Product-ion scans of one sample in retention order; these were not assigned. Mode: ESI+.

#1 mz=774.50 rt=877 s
86.0961 | 33 / 120.0815 | 84 / 136.0757 | 57 / 248.1245 | 27 / 267.1246 | 28 / 270.1453 | 22 / 300.1504 | 25 / 369.1813 | 25 /
387.1812 | 188 / 388.1855 | 58 / 398.2007 | 33 / 404.2090 | 100 / 405.2103 | 24 / 409.1643 | 1000 / 410.1670 | 328 / 411.1731 | 45 /
416.2138 | 58 / 425.1470 | 55 / 751.3481 | 26 / 752.8310 | 25 / 757.3544 | 27 / 758.2234 | 45 / 759.2260 | 54 / 759.4123 | 32 /
760.2215 | 44 / 761.3873 | 25 / 763.1082 | 26 / 763.2285 | 24 / 763.4204 | 34 / 764.4742 | 36 / 764.7518 | 22 / 765.5301 | 26 /
766.3887 | 25 / 767.3699 | 29 / 768.4191 | 23 / 769.4420 | 28

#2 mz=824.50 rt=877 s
425.1366 | 1000 / 426.1417 | 414 / 427.1400 | 117 / 428.1440 | 23 / 811.3127 | 27

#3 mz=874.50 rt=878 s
86.0957 | 237 / 120.0794 | 1000 / 136.0743 | 828 / 147.0764 | 214 / 248.1262 | 375 / 270.1422 | 249 / 288.1581 | 406 / 409.1698 | 250 /
412.2203 | 304 / 416.2118 | 856 / 417.2191 | 240 / 425.1409 | 548 / 455.2293 | 210 / 497.2368 | 208 / 544.2718 | 305 / 556.2698 | 317 /
574.2815 | 224 / 626.2897 | 194 / 702.3399 | 316 / 796.3740 | 199 / 816.4338 | 261 / 850.7801 | 193 / 862.4321 | 248 / 862.7858 | 234 /
863.4813 | 295 / 864.6508 | 227 / 868.0184 | 235 / 868.7365 | 208 / 869.5168 | 216 / 871.8667 | 263 / 872.5595 | 195

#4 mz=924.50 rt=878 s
86.0979 | 200 / 120.0819 | 849 / 136.0762 | 578 / 147.0779 | 287 / 187.1093 | 182 / 248.1245 | 351 / 270.1473 | 232 / 288.1542 | 560 /
398.1972 | 469 / 416.2147 | 1000 / 417.2195 | 240 / 556.2812 | 292 / 574.2894 | 240 / 684.3469 | 213 / 702.3466 | 475 / 815.4114 | 207 /
816.4124 | 233 / 827.4835 | 222 / 908.8444 | 201 / 909.4741 | 182 / 910.4182 | 196 / 910.6886 | 191 / 911.0085 | 201 / 913.1968 | 205 /
913.3454 | 206 / 914.4135 | 215 / 915.4429 | 193 / 916.7625 | 243 / 917.5060 | 210 / 918.7003 | 206 / 919.4719 | 211 / 921.4955 | 193 /
921.5972 | 207 / 921.7339 | 193 / 921.9785 | 312 / 922.1491 | 183

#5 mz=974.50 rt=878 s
120.0809 | 541 / 136.0761 | 410 / 147.0771 | 260 / 187.1079 | 210 / 248.1247 | 312 / 270.1458 | 233 / 288.1562 | 627 / 398.2024 | 331 /
416.2181 | 1000 / 417.2174 | 168 / 556.2708 | 286 / 574.2878 | 277 / 684.3344 | 210 / 702.3438 | 479 / 703.3458 | 239 / 815.4260 | 242 /
961.4713 | 246 / 963.0825 | 174 / 963.5738 | 214 / 963.7914 | 266 / 963.9055 | 177 / 964.0453 | 200 / 964.1284 | 197 / 965.3939 | 204 /
965.7151 | 174 / 966.0079 | 220 / 966.2587 | 362 / 968.3092 | 168 / 968.4825 | 296 / 968.6534 | 224 / 970.5845 | 175 / 970.8063 | 204 /
970.9150 | 178 / 971.0529 | 211 / 971.9747 | 178 / 972.5481 | 218

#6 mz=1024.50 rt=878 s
120.0817 | 398 / 136.0765 | 277 / 147.0778 | 215 / 187.1091 | 155 / 248.1262 | 288 / 270.1456 | 168 / 288.1575 | 574 / 398.2046 | 209 /
416.2166 | 1000 / 417.2219 | 304 / 455.2272 | 132 / 556.2712 | 254 / 574.2869 | 213 / 645.3296 | 134 / 684.3307 | 151 / 702.3495 | 468 /
703.3362 | 177 / 740.2979 | 135 / 815.4225 | 203 / 816.4224 | 235 / 944.4790 | 167 / 1005.0717 | 129 / 1013.5507 | 163 / 1015.1089 | 137 /
1015.5261 | 169 / 1015.8970 | 163 / 1016.7444 | 164 / 1018.2310 | 199 / 1019.6064 | 138 / 1020.4130 | 188 / 1020.4768 | 216 / 1020.6316 | 287 /
1021.9525 | 128 / 1022.8279 | 138 / 1022.9361 | 200

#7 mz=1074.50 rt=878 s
120.0819 | 280 / 136.0781 | 174 / 147.0781 | 195 / 248.1271 | 216 / 270.1463 | 164 / 288.1595 | 669 / 398.2037 | 217 / 416.2190 | 1000 /
417.2179 | 260 / 544.2783 | 180 / 556.2744 | 249 / 574.2848 | 193 / 702.3470 | 476 / 703.3462 | 198 / 816.4241 | 193 / 1072.5634 | 175

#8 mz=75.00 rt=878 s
53.0033 | 114 / 53.0369 | 65 / 55.0534 | 66 / 56.0526 | 50 / 58.0270 | 70 / 59.0506 | 1000 / 60.0510 | 117 / 60.0823 | 58 /
61.0397 | 163 / 69.0461 | 81 / 70.0636 | 74 / 72.0480 | 50 / 73.0626 | 76

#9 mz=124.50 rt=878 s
51.0244 | 110 / 53.0404 | 224 / 55.0548 | 163 / 56.0503 | 165 / 57.0606 | 100 / 58.0666 | 1000 / 59.0505 | 600 / 59.0742 | 178 /
65.0400 | 595 / 67.0544 | 180 / 69.0703 | 91 / 72.0818 | 121 / 73.0649 | 290 / 77.0394 | 337 / 78.0428 | 116 / 79.0559 | 293 /
81.0693 | 217 / 82.0499 | 119 / 84.0871 | 121 / 84.9618 | 111 / 91.0561 | 346 / 93.0648 | 422 / 105.0729 | 90 / 107.0563 | 68 /
108.0830 | 136 / 109.0159 | 138 / 109.0745 | 159 / 110.0149 | 91 / 115.0600 | 141 / 118.0860 | 956 / 119.0885 | 108 / 120.0819 | 120 /
121.0290 | 362 / 121.0880 | 144 / 122.0685 | 96 / 122.0975 | 145

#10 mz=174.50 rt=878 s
57.0699 | 173 / 73.0644 | 245 / 77.0370 | 172 / 81.0668 | 176 / 84.9590 | 362 / 91.0529 | 172 / 93.0689 | 189 / 105.0707 | 227 /
107.0513 | 170 / 107.0824 | 203 / 117.0694 | 186 / 120.0798 | 171 / 127.0485 | 220 / 131.0870 | 225 / 133.0616 | 179 / 133.1002 | 322 /
135.0417 | 410 / 135.0969 | 361 / 143.0750 | 234 / 149.0229 | 760 / 152.0755 | 200 / 152.1425 | 162 / 153.0688 | 172 / 153.1322 | 182 /
155.1043 | 163 / 156.0809 | 162 / 158.0950 | 226 / 158.1530 | 1000 / 159.0905 | 206 / 159.1547 | 330 / 162.1181 | 406 / 163.0392 | 240 /
163.1290 | 208 / 165.1324 | 189 / 170.0988 | 416 / 171.1508 | 375

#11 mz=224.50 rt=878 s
55.0551 | 268 / 57.0697 | 167 / 59.0512 | 133 / 67.0531 | 142 / 69.0698 | 158 / 73.0660 | 258 / 77.0393 | 295 / 81.0709 | 222 /
91.0547 | 403 / 93.0700 | 308 / 95.0837 | 271 / 105.0713 | 183 / 107.0821 | 141 / 109.1000 | 238 / 119.0873 | 214 / 121.0992 | 141 /
129.0706 | 151 / 133.1009 | 158 / 135.1167 | 159 / 140.9979 | 157 / 145.1014 | 132 / 147.1156 | 199 / 149.0241 | 632 / 158.0270 | 212 /
159.0644 | 322 / 165.0664 | 327 / 175.1491 | 151 / 177.1284 | 145 / 193.1568 | 190 / 205.1588 | 1000 / 213.1472 | 172 / 214.0908 | 134 /
217.1086 | 148 / 219.1706 | 162 / 220.1848 | 271 / 222.1078 | 135

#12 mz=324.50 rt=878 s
67.0550 | 38 / 69.0702 | 35 / 81.0714 | 52 / 95.0868 | 44 / 107.0852 | 33 / 109.1029 | 40 / 112.8992 | 34 / 113.0611 | 141 /
114.8951 | 30 / 121.1008 | 43 / 123.1200 | 40 / 131.0884 | 46 / 133.1013 | 58 / 135.1182 | 51 / 137.1345 | 47 / 147.1193 | 44 /
149.1348 | 30 / 163.1140 | 36 / 171.1057 | 38 / 173.1334 | 43 / 243.2118 | 57 / 251.2293 | 34 / 261.2231 | 100 / 279.2347 | 1000 /
280.2390 | 297 / 281.2378 | 47 / 297.2452 | 209 / 303.1691 | 37 / 304.1679 | 36 / 310.2158 | 30 / 312.3303 | 34 / 313.2263 | 30 /
314.2725 | 60 / 314.3421 | 207 / 316.2950 | 48 / 321.1355 | 31

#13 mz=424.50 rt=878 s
59.0604 | 27 / 69.0335 | 99 / 81.0336 | 23 / 83.0499 | 44 / 85.0282 | 40 / 91.0432 | 29 / 93.0699 | 92 / 105.0692 | 1000 /
106.0724 | 117 / 111.0441 | 49 / 119.0507 | 56 / 121.0654 | 941 / 122.0691 | 108 / 127.0396 | 24 / 129.0552 | 181 / 147.0664 | 226 /
263.0916 | 36 / 267.1248 | 448 / 268.1279 | 98 / 281.1041 | 97 / 339.2685 | 42 / 369.1706 | 96 / 370.1772 | 26 / 385.9637 | 29 /
387.1807 | 860 / 388.1853 | 785 / 389.1860 | 165 / 390.1916 | 27 / 404.2077 | 135 / 405.2139 | 37 / 409.1636 | 893 / 410.1674 | 358 /
411.1714 | 79 / 414.3030 | 204 / 415.3028 | 57 / 416.3147 | 27

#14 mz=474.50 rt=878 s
73.0476 | 101 / 147.0676 | 258 / 207.0341 | 156 / 221.0854 | 194 / 281.0555 | 176 / 321.2637 | 112 / 339.2726 | 119 / 341.0169 | 725 /
342.0223 | 197 / 343.0196 | 203 / 369.1260 | 215 / 414.3062 | 1000 / 415.3026 | 551 / 425.1400 | 223 / 429.0935 | 488 / 430.0906 | 185 /
432.3121 | 167 / 433.3253 | 102 / 445.1227 | 621 / 446.1244 | 244 / 447.1232 | 118 / 450.3248 | 350 / 451.3296 | 130 / 452.2073 | 141 /
453.2157 | 140 / 455.2290 | 141 / 457.1926 | 146 / 457.2687 | 145 / 459.1681 | 142 / 462.1542 | 157 / 465.2643 | 158 / 466.2806 | 128 /
467.2613 | 143 / 467.3967 | 113 / 468.3293 | 143 / 472.3015 | 375

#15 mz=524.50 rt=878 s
147.0647 | 170 / 184.0740 | 288 / 221.0842 | 192 / 281.0508 | 1000 / 282.0508 | 260 / 283.0448 | 157 / 299.0608 | 102 / 326.9655 | 166 /
387.1826 | 113 / 391.1623 | 142 / 415.0390 | 234 / 416.0446 | 132 / 500.2872 | 120 / 501.2610 | 112 / 502.2489 | 169 / 503.1072 | 229 /
503.2855 | 168 / 504.1112 | 124 / 505.1138 | 201 / 505.2634 | 177 / 506.1028 | 128 / 509.3215 | 113 / 511.2633 | 182 / 513.2782 | 174 /
514.2974 | 97 / 516.1500 | 118 / 516.2962 | 154 / 519.1299 | 237 / 520.1517 | 176 / 521.1262 | 123 / 521.2479 | 412 / 522.2569 | 143

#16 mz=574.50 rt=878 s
175.1319 | 128 / 180.1016 | 355 / 303.1706 | 331 / 304.1690 | 129 / 345.2768 | 125 / 349.2762 | 193 / 425.1436 | 161 / 541.3879 | 358 /
551.2277 | 153 / 552.2838 | 128 / 552.3473 | 119 / 553.3147 | 248 / 555.2650 | 164 / 557.3246 | 140 / 558.4185 | 1000 / 559.3407 | 165 /
559.4312 | 184 / 560.3184 | 124 / 560.4291 | 134 / 563.2567 | 130 / 565.3117 | 200 / 566.2990 | 140 / 567.2540 | 140 / 569.0688 | 121 /
569.2988 | 261 / 570.3867 | 126 / 571.2681 | 131 / 571.3307 | 216 / 572.2620 | 136 / 572.3896 | 343

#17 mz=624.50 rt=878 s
221.0843 | 134 / 281.0517 | 163 / 329.1262 | 114 / 341.1297 | 144 / 355.0673 | 669 / 356.0690 | 187 / 357.0657 | 155 / 571.2453 | 195 /
601.2856 | 159 / 602.1548 | 176 / 603.1388 | 133 / 603.2902 | 167 / 606.2827 | 370 / 607.3044 | 230 / 608.3668 | 156 / 609.2919 | 151 /
610.1812 | 1000 / 611.1786 | 437 / 611.2379 | 493 / 612.1804 | 648 / 612.2426 | 280 / 613.1758 | 190 / 613.3079 | 430 / 613.4088 | 160 /
615.3035 | 232 / 616.1826 | 118 / 616.3011 | 161 / 617.1769 | 140 / 617.2946 | 563 / 617.4401 | 119 / 618.2736 | 110 / 619.3082 | 119 /
620.3601 | 136

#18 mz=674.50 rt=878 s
302.2113 | 576 / 341.0194 | 423 / 342.0213 | 301 / 355.0664 | 466 / 387.1855 | 368 / 409.1595 | 1000 / 410.1629 | 293 / 425.1326 | 882 /
429.0872 | 500 / 430.0858 | 724 / 431.0858 | 299 / 616.1783 | 299 / 651.3517 | 906 / 652.3416 | 399 / 653.3539 | 369 / 654.3597 | 307 /
655.3194 | 400 / 656.5022 | 306 / 657.2680 | 892 / 657.3611 | 432 / 658.2488 | 461 / 658.3332 | 401 / 659.3141 | 294 / 661.3931 | 494 /
664.4002 | 542 / 665.3256 | 310 / 666.3024 | 463 / 667.3923 | 312 / 668.3635 | 295 / 669.2220 | 402 / 670.2070 | 340 / 670.3506 | 388 /
671.2297 | 311 / 672.2800 | 310

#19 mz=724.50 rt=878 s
303.2997 | 57 / 387.1717 | 70 / 404.2147 | 92 / 409.1600 | 1000 / 410.1643 | 312 / 425.1337 | 629 / 426.1427 | 119 / 427.1299 | 46 /
553.2899 | 54 / 585.1424 | 53 / 699.3149 | 44 / 701.3701 | 72 / 701.5082 | 50 / 702.3231 | 122 / 703.2289 | 72 / 703.3191 | 72 /
703.4081 | 89 / 705.3427 | 72 / 705.3953 | 58 / 706.4015 | 75 / 707.4219 | 53 / 708.4122 | 64 / 709.3907 | 143 / 710.3848 | 67 /
711.3706 | 78 / 712.3925 | 56 / 716.4877 | 50 / 717.3928 | 45 / 718.1692 | 48 / 718.3550 | 73 / 719.3639 | 87 / 720.4017 | 93 /
721.3452 | 126 / 721.4709 | 50 / 722.3660 | 56 / 722.4353 | 84

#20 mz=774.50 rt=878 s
120.0818 | 67 / 136.0778 | 39 / 147.0759 | 22 / 267.1242 | 22 / 387.1804 | 193 / 388.1878 | 56 / 404.2075 | 98 / 405.2185 | 40 /
409.1653 | 1000 / 410.1683 | 281 / 411.1721 | 51 / 416.2179 | 42 / 425.1406 | 123 / 503.1082 | 20 / 753.4195 | 26 / 755.0151 | 25 /
755.4999 | 32 / 756.4109 | 21 / 758.2366 | 46 / 759.2202 | 39 / 759.3393 | 27 / 760.2279 | 54 / 761.0025 | 21 / 761.3763 | 23 /
762.8981 | 24 / 765.3594 | 26 / 765.4794 | 21 / 766.4640 | 24 / 769.2825 | 24 / 770.4903 | 28

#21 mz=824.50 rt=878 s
425.1390 | 1000 / 426.1443 | 303 / 427.1418 | 130 / 428.1431 | 34 / 811.3138 | 39

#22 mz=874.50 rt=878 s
86.0954 | 316 / 120.0807 | 885 / 136.0760 | 679 / 147.0774 | 209 / 248.1266 | 347 / 270.1448 | 197 / 288.1582 | 365 / 398.1985 | 413 /
400.2209 | 191 / 409.1639 | 265 / 416.2146 | 1000 / 417.2190 | 170 / 425.1427 | 515 / 455.2189 | 181 / 511.2469 | 287 / 556.2825 | 195 /
574.2920 | 234 / 684.3406 | 205 / 687.3668 | 177 / 702.3430 | 341 / 739.3550 | 189 / 850.4981 | 177 / 853.4369 | 279 / 856.6298 | 177 /
866.5356 | 179 / 867.7748 | 237 / 867.9667 | 254 / 869.4515 | 179 / 871.4949 | 199 / 871.8666 | 244 / 872.9312 | 212 / 874.4885 | 238

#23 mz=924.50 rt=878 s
86.0974 | 314 / 120.0817 | 884 / 136.0771 | 686 / 147.0767 | 329 / 248.1243 | 295 / 270.1466 | 243 / 288.1535 | 644 / 398.1977 | 334 /
416.2170 | 1000 / 417.2265 | 222 / 544.2670 | 312 / 556.2704 | 391 / 557.2719 | 221 / 574.2868 | 426 / 684.3276 | 235 / 702.3480 | 439 /
703.3546 | 207 / 740.2935 | 314 / 797.4265 | 219 / 798.3994 | 305 / 879.4678 | 218 / 904.4728 | 335 / 908.1288 | 217 / 908.4888 | 221 /
910.4586 | 265 / 911.1215 | 229 / 911.7865 | 222 / 913.5902 | 211 / 914.4423 | 205 / 916.5229 | 211 / 917.4879 | 212 / 919.8185 | 229 /
920.6872 | 218 / 921.4914 | 206 / 922.0486 | 236 / 922.2681 | 248

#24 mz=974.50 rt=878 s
120.0815 | 625 / 136.0786 | 461 / 147.0776 | 338 / 187.1077 | 153 / 248.1268 | 284 / 270.1436 | 234 / 288.1572 | 562 / 398.1978 | 348 /
416.2159 | 1000 / 417.2171 | 254 / 556.2709 | 349 / 557.2729 | 150 / 574.2780 | 341 / 645.3296 | 149 / 684.3234 | 202 / 702.3417 | 562 /
703.3328 | 201 / 815.4307 | 187 / 816.4257 | 150 / 956.8780 | 157 / 961.6674 | 166 / 963.9089 | 152 / 965.9617 | 182 / 966.1393 | 158 /
966.2523 | 261 / 966.3954 | 152 / 966.5580 | 149 / 968.5645 | 249 / 968.6872 | 281 / 970.1576 | 164 / 970.7079 | 219 / 970.8760 | 266 /
971.1211 | 207 / 971.9772 | 149 / 972.5370 | 155 / 972.8279 | 192

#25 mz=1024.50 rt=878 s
120.0826 | 366 / 136.0775 | 282 / 147.0791 | 241 / 187.1097 | 201 / 248.1266 | 291 / 270.1455 | 185 / 288.1589 | 691 / 398.2061 | 247 /
416.2173 | 1000 / 417.2164 | 186 / 556.2773 | 268 / 574.2839 | 365 / 684.3408 | 165 / 702.3426 | 570 / 740.3044 | 163 / 815.4326 | 183 /
1000.8083 | 161 / 1015.6037 | 192 / 1017.5443 | 166 / 1017.9786 | 163 / 1018.1312 | 210 / 1018.2414 | 155 / 1019.2881 | 205 / 1020.3814 | 184 /
1020.4882 | 171 / 1020.6457 | 148 / 1020.9116 | 173 / 1022.9305 | 194

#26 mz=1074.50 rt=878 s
120.0805 | 260 / 136.0766 | 214 / 147.0773 | 183 / 187.1090 | 215 / 248.1229 | 340 / 270.1447 | 208 / 288.1561 | 706 / 398.2032 | 252 /
416.2135 | 1000 / 417.2181 | 264 / 556.2738 | 211 / 574.2765 | 232 / 702.3372 | 595 / 703.3370 | 211 / 816.4136 | 204

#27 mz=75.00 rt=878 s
51.0210 | 27 / 53.0030 | 64 / 53.0413 | 82 / 54.0024 | 41 / 56.0517 | 28 / 58.0700 | 20 / 59.0500 | 1000 / 60.0557 | 41 /
60.0829 | 53 / 61.0305 | 216 / 61.0561 | 29 / 63.9996 | 80 / 65.0388 | 40 / 67.0554 | 62 / 69.0443 | 83 / 70.0683 | 52 /
72.0463 | 32 / 72.0839 | 53 / 73.0686 | 32

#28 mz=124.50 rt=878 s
51.0220 | 89 / 55.0538 | 107 / 57.0336 | 66 / 58.0290 | 77 / 58.0654 | 341 / 59.0485 | 609 / 59.0708 | 127 / 60.0473 | 67 /
65.0394 | 234 / 67.0548 | 179 / 69.0717 | 62 / 72.0799 | 234 / 72.9395 | 81 / 73.0641 | 580 / 77.0370 | 225 / 78.0382 | 66 /
79.0522 | 188 / 81.0703 | 67 / 83.0506 | 91 / 89.0583 | 135 / 91.0533 | 107 / 92.0494 | 78 / 93.0587 | 192 / 100.0756 | 125 /
104.1020 | 63 / 106.0622 | 115 / 108.0801 | 123 / 111.0436 | 78 / 113.1007 | 79 / 114.0909 | 180 / 118.0837 | 1000 / 119.0573 | 103 /
119.0880 | 75 / 120.0843 | 95 / 121.0292 | 206 / 122.0980 | 221

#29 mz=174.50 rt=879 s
55.0532 | 140 / 59.0492 | 248 / 67.0534 | 193 / 73.0646 | 375 / 77.0389 | 148 / 84.9585 | 211 / 89.0587 | 265 / 91.0540 | 250 /
93.0720 | 149 / 102.0900 | 170 / 103.0469 | 183 / 105.0340 | 138 / 107.0837 | 139 / 112.8976 | 192 / 115.0531 | 158 / 117.0666 | 225 /
121.0293 | 192 / 131.0883 | 215 / 133.0647 | 186 / 135.0436 | 358 / 135.1035 | 327 / 141.9559 | 160 / 145.0678 | 379 / 146.0836 | 237 /
149.0251 | 1000 / 150.0305 | 281 / 153.1272 | 174 / 157.0905 | 270 / 158.1542 | 658 / 161.1011 | 272 / 163.0360 | 222 / 163.1262 | 230 /
164.1444 | 240 / 170.0979 | 297 / 171.1436 | 167 / 172.0932 | 149

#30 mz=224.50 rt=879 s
69.0691 | 110 / 77.0394 | 109 / 79.0562 | 110 / 81.0706 | 165 / 91.0538 | 174 / 95.0865 | 122 / 109.0995 | 97 / 119.0860 | 112 /
129.0714 | 192 / 131.0846 | 100 / 133.1021 | 195 / 135.1178 | 129 / 141.0019 | 148 / 145.1021 | 143 / 147.1188 | 140 / 149.0249 | 616 /
151.0740 | 97 / 155.0739 | 112 / 158.0287 | 140 / 159.0648 | 123 / 161.0938 | 100 / 165.0599 | 207 / 177.0549 | 127 / 177.1264 | 155 /
187.0976 | 98 / 199.0982 | 119 / 203.1475 | 113 / 205.1596 | 1000 / 206.1600 | 157 / 207.1713 | 103 / 211.1669 | 153 / 214.0890 | 97 /
217.1072 | 152 / 217.1964 | 121 / 219.1783 | 243 / 220.1834 | 363

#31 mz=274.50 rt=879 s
57.0714 | 41 / 67.0554 | 22 / 81.0703 | 40 / 93.0727 | 26 / 95.0872 | 20 / 109.1020 | 22 / 119.0858 | 20 / 121.0300 | 40 /
133.1016 | 32 / 149.0249 | 1000 / 150.0270 | 165 / 201.0486 | 34 / 205.0891 | 70 / 237.1765 | 29 / 239.1488 | 27 / 251.1997 | 22 /
254.2501 | 30 / 256.3004 | 66 / 261.2215 | 36 / 270.2808 | 53

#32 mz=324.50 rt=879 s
81.0717 | 35 / 91.0560 | 30 / 95.0870 | 68 / 107.0864 | 29 / 112.8969 | 59 / 113.0605 | 139 / 113.0972 | 51 / 121.1037 | 46 /
123.1166 | 29 / 133.1017 | 65 / 135.1186 | 45 / 155.1072 | 31 / 157.0950 | 55 / 165.1282 | 41 / 171.1022 | 43 / 173.1351 | 42 /
187.1514 | 34 / 243.2110 | 37 / 261.2221 | 98 / 267.2002 | 43 / 275.2010 | 41 / 277.2161 | 33 / 279.2333 | 1000 / 280.2336 | 288 /
281.2404 | 28 / 285.2112 | 39 / 293.2008 | 46 / 295.2364 | 41 / 297.2423 | 183 / 298.2453 | 43 / 301.1460 | 32 / 312.3234 | 40 /
314.2722 | 82 / 314.3429 | 212 / 315.3424 | 36 / 321.1534 | 29

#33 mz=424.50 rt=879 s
69.0347 | 63 / 83.0499 | 21 / 85.0300 | 20 / 93.0714 | 59 / 105.0712 | 1000 / 106.0749 | 72 / 111.0459 | 31 / 119.0516 | 38 /
121.0663 | 619 / 122.0695 | 67 / 129.0566 | 109 / 147.0676 | 147 / 263.0970 | 21 / 267.1260 | 282 / 268.1288 | 52 / 281.1060 | 59 /
339.2743 | 22 / 369.1707 | 59 / 387.1831 | 586 / 388.1874 | 414 / 389.1925 | 73 / 404.2094 | 86 / 405.2124 | 30 / 409.1661 | 570 /
410.1690 | 236 / 411.1696 | 36 / 414.3051 | 129 / 415.3091 | 24 / 416.3156 | 20

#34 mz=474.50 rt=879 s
147.0647 | 235 / 207.0313 | 145 / 221.0842 | 286 / 271.2411 | 119 / 295.1038 | 147 / 339.2692 | 148 / 340.2754 | 117 / 341.0173 | 670 /
342.0174 | 215 / 369.1220 | 146 / 371.1206 | 114 / 414.3009 | 1000 / 415.3018 | 295 / 416.3069 | 143 / 425.1332 | 176 / 429.0860 | 623 /
430.0936 | 241 / 431.0893 | 142 / 432.3085 | 150 / 433.3110 | 181 / 445.1176 | 776 / 446.1223 | 281 / 447.1184 | 141 / 450.3201 | 306 /
453.2145 | 182 / 454.2865 | 169 / 455.2281 | 169 / 457.1858 | 154 / 458.3094 | 129 / 459.1654 | 171 / 459.2715 | 142 / 463.1498 | 118 /
466.2943 | 197 / 467.2274 | 198 / 471.2030 | 120 / 472.3008 | 501

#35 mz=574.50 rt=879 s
180.1005 | 448 / 301.1530 | 154 / 303.1687 | 620 / 351.2905 | 199 / 363.2948 | 169 / 399.3098 | 161 / 425.1366 | 203 / 470.2561 | 186 /
541.3959 | 395 / 542.4018 | 294 / 551.2343 | 161 / 555.2433 | 190 / 556.2589 | 154 / 557.2781 | 155 / 557.3352 | 280 / 558.4203 | 1000 /
559.2147 | 204 / 559.3050 | 347 / 559.4235 | 149 / 563.3907 | 282 / 564.3665 | 253 / 567.2709 | 181 / 569.2661 | 253 / 569.3124 | 169 /
570.3002 | 193 / 571.2357 | 187 / 571.2997 | 230 / 572.3963 | 363

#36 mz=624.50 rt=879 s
113.0614 | 85 / 221.0860 | 142 / 222.0890 | 113 / 281.0542 | 112 / 341.1337 | 88 / 355.0720 | 608 / 356.0729 | 240 / 357.0725 | 146 /
377.3072 | 111 / 395.3161 | 127 / 409.1626 | 91 / 425.1346 | 88 / 517.2549 | 85 / 571.2558 | 146 / 572.2600 | 92 / 601.2994 | 254 /
602.1570 | 159 / 606.2852 | 261 / 607.3013 | 121 / 609.3508 | 118 / 610.1882 | 935 / 611.2086 | 1000 / 612.1920 | 410 / 612.2650 | 135 /
613.1943 | 178 / 613.2532 | 86 / 613.3107 | 230 / 614.2103 | 158 / 614.3314 | 89 / 615.4492 | 89 / 616.3231 | 119 / 617.2618 | 181 /
617.3346 | 182 / 617.4745 | 145 / 619.3140 | 162 / 620.4025 | 86

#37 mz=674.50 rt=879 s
281.0474 | 241 / 302.2138 | 250 / 337.2409 | 330 / 341.0134 | 484 / 355.0615 | 261 / 409.1587 | 874 / 425.1339 | 1000 / 426.1439 | 381 /
429.0813 | 682 / 430.0905 | 383 / 431.1029 | 340 / 651.3589 | 603 / 652.3362 | 443 / 653.3584 | 392 / 654.3780 | 236 / 655.2067 | 301 /
655.3498 | 250 / 656.2985 | 407 / 657.2809 | 342 / 657.3685 | 304 / 660.3765 | 422 / 661.3099 | 330 / 663.3826 | 277 / 664.2764 | 317 /
665.2687 | 332 / 665.3408 | 318 / 666.4166 | 359 / 667.3094 | 369 / 669.3506 | 239 / 670.3389 | 543 / 671.2508 | 266 / 671.2927 | 332

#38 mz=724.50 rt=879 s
353.2393 | 47 / 409.1607 | 1000 / 410.1633 | 290 / 411.1584 | 53 / 425.1373 | 699 / 426.1376 | 126 / 427.1332 | 106 / 427.2807 | 59 /
566.3041 | 51 / 684.4011 | 62 / 700.9255 | 47 / 701.3642 | 60 / 701.5035 | 56 / 702.3594 | 85 / 703.2704 | 56 / 703.3829 | 97 /
704.2238 | 69 / 705.3480 | 70 / 707.3577 | 54 / 707.4913 | 47 / 708.2762 | 50 / 710.3617 | 88 / 710.9589 | 48 / 711.3619 | 86 /
711.4923 | 67 / 712.3701 | 57 / 715.3887 | 88 / 716.1882 | 95 / 716.4209 | 51 / 717.2087 | 108 / 717.3203 | 64 / 718.3474 | 51 /
719.3800 | 89 / 720.3411 | 51 / 721.3650 | 101 / 722.3633 | 83

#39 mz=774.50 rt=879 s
120.0808 | 61 / 136.0774 | 49 / 281.0507 | 29 / 387.1831 | 328 / 388.1826 | 77 / 404.2102 | 134 / 409.1653 | 1000 / 410.1637 | 375 /
411.1685 | 50 / 416.2173 | 47 / 425.1389 | 143 / 426.1430 | 39 / 427.1334 | 39 / 751.3249 | 31 / 753.4593 | 52 / 753.9686 | 38 /
754.4775 | 30 / 755.4215 | 36 / 756.3673 | 33 / 757.3422 | 44 / 758.2216 | 81 / 758.4004 | 41 / 759.2285 | 58 / 759.4075 | 45 /
760.3863 | 35 / 760.4711 | 32 / 761.2346 | 48 / 761.3992 | 40 / 762.4304 | 26 / 763.3973 | 40 / 764.5183 | 28 / 766.4474 | 43 /
767.4391 | 63 / 769.3336 | 30 / 769.4725 | 34 / 771.4987 | 27

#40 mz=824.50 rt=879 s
120.0810 | 35 / 136.0760 | 23 / 416.2169 | 22 / 425.1366 | 1000 / 426.1409 | 317 / 427.1379 | 140 / 428.1407 | 35 / 811.3093 | 49

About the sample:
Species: Homo sapiens
Acquired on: TripleTOF 5600+
Study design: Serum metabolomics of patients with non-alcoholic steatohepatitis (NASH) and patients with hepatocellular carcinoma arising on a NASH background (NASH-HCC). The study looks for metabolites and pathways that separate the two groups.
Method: SWATH positive mode
Clinical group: NASH with hepatocellular carcinoma
Material: serum
Dataset: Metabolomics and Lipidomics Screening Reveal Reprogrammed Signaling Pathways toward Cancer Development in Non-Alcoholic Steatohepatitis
